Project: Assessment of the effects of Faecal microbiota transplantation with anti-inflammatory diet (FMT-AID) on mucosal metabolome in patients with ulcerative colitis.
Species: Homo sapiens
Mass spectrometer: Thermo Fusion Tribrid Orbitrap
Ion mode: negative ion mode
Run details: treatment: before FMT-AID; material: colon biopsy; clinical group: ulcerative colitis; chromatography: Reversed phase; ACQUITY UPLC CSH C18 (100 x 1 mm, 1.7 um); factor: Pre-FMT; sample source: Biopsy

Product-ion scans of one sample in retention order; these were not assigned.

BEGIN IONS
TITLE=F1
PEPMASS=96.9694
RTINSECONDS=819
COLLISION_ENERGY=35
79.957 100
78.958 77
76.896 2
END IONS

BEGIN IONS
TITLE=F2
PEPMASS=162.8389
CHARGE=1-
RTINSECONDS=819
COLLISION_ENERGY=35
162.838 100
129.009 10
55.019 10
END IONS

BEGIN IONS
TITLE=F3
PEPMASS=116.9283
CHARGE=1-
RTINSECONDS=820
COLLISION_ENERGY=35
116.928 93
100.925 2
99.925 100
73.029 3
END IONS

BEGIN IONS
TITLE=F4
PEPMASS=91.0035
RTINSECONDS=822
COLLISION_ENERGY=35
78.117 79
75.633 75
65.041 90
62.483 73
62.123 75
56.332 100
51.450 74
END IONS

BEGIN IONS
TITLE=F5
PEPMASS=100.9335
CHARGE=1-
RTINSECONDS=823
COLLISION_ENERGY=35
94.467 92
93.129 88
80.560 96
80.155 79
75.511 80
69.270 100
64.600 70
50.308 82
END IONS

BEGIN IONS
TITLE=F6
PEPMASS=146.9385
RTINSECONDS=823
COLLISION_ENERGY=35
102.931 16
100.925 6
61.988 100
52.071 6
END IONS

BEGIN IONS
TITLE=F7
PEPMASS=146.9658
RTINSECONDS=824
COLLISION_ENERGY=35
125.979 5
112.908 5
102.931 13
100.925 5
95.022 5
61.988 100
END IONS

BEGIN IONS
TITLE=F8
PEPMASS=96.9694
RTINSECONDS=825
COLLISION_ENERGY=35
79.957 100
78.958 81
END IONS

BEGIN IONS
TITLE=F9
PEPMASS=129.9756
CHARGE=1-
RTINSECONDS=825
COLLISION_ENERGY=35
103.926 22
94.636 20
88.040 39
75.800 25
61.988 100
54.528 20
END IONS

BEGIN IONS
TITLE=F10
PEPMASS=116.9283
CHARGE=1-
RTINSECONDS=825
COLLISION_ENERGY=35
116.928 96
100.925 3
99.925 100
88.107 1
73.029 4
END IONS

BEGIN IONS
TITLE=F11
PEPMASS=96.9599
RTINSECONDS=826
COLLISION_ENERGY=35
96.959 100
79.957 35
78.958 26
63.040 1
END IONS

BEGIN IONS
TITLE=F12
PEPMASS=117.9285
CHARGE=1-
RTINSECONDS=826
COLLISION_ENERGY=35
117.928 97
101.923 9
100.925 100
99.925 11
58.908 8
END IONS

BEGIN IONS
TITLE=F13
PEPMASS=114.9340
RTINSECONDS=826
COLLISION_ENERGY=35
114.933 90
97.931 100
90.822 18
86.794 18
85.005 17
84.448 16
79.162 16
74.163 18
68.300 16
64.714 19
61.522 17
60.556 13
58.734 15
58.164 15
54.665 15
52.088 15
END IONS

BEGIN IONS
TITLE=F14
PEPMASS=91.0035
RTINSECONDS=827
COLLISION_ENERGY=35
88.953 74
82.082 100
66.925 75
END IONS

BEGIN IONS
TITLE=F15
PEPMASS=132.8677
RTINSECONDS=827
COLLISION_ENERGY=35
132.867 100
115.920 80
100.933 39
99.925 13
64.090 8
END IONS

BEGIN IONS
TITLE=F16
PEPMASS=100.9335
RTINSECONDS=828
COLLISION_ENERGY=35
80.088 88
64.548 92
60.874 96
60.447 100
END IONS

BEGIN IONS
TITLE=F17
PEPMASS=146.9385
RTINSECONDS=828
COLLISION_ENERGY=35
102.931 16
89.024 7
68.996 4
68.895 5
61.988 100
END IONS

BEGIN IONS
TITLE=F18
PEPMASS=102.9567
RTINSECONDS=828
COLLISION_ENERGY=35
91.680 93
87.436 84
82.730 98
72.314 84
72.289 93
65.528 100
57.067 87
END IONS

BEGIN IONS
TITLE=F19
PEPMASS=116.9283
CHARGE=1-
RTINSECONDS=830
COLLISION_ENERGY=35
116.928 86
100.925 2
99.925 100
73.029 3
END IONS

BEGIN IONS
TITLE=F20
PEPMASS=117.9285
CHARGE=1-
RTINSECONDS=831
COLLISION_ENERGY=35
117.928 87
100.925 100
98.738 7
89.704 6
87.193 7
69.508 7
68.652 7
67.480 6
55.687 8
END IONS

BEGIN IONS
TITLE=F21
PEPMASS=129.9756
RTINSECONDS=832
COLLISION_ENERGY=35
121.110 15
113.740 16
97.823 16
94.429 15
88.040 30
78.533 17
61.988 100
57.426 18
52.520 18
END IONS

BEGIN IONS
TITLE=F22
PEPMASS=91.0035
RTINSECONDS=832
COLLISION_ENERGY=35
80.017 76
78.607 77
77.189 76
68.275 100
60.875 92
58.425 86
END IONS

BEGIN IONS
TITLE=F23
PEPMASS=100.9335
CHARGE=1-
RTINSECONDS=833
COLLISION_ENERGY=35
95.404 95
93.551 85
67.571 100
67.099 87
58.834 97
57.350 95
END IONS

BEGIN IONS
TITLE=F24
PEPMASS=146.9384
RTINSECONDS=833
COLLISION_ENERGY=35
142.875 4
123.981 4
102.931 14
61.988 100
END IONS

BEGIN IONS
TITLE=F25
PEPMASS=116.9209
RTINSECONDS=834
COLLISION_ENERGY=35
100.925 2
99.925 100
73.029 4
72.051 1
END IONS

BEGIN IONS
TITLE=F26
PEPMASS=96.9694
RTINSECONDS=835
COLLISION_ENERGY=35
79.957 100
79.114 2
78.958 70
END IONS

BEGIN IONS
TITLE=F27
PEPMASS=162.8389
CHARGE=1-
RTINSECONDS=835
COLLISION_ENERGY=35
162.838 100
148.841 13
148.813 22
146.960 13
END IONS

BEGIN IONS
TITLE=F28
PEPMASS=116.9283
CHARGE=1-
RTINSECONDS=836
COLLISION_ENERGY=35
116.928 94
100.925 3
99.925 100
73.029 4
66.043 1
END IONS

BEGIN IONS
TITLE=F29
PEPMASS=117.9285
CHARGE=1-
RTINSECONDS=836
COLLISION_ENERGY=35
117.928 90
100.925 100
84.560 10
57.003 8
52.458 8
END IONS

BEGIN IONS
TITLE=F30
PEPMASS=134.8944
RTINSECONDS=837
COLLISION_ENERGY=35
134.894 100
99.925 17
92.898 10
92.025 41
END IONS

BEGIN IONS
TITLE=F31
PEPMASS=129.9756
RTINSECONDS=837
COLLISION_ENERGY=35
119.550 14
102.537 16
96.201 14
88.040 26
69.462 16
67.821 14
63.749 13
61.988 100
53.721 14
50.805 15
END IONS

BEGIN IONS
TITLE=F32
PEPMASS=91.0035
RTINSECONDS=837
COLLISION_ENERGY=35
59.837 88
53.757 96
53.658 87
51.877 91
51.676 100
50.366 83
END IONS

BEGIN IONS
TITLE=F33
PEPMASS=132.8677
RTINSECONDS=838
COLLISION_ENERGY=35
132.867 100
115.920 44
100.933 37
99.925 9
END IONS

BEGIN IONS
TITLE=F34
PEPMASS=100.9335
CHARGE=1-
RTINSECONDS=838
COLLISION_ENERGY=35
91.860 98
79.045 99
65.844 100
62.568 95
62.362 92
56.793 90
54.963 97
52.465 97
END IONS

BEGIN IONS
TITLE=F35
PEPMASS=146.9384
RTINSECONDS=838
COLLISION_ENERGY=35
102.948 6
102.931 13
76.057 5
61.988 100
58.971 6
END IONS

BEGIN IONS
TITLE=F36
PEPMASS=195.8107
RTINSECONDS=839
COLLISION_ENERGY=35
195.810 36
160.841 100
145.174 5
68.899 5
END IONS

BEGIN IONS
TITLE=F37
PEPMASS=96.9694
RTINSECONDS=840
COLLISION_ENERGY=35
86.037 2
79.957 100
78.958 76
77.980 2
END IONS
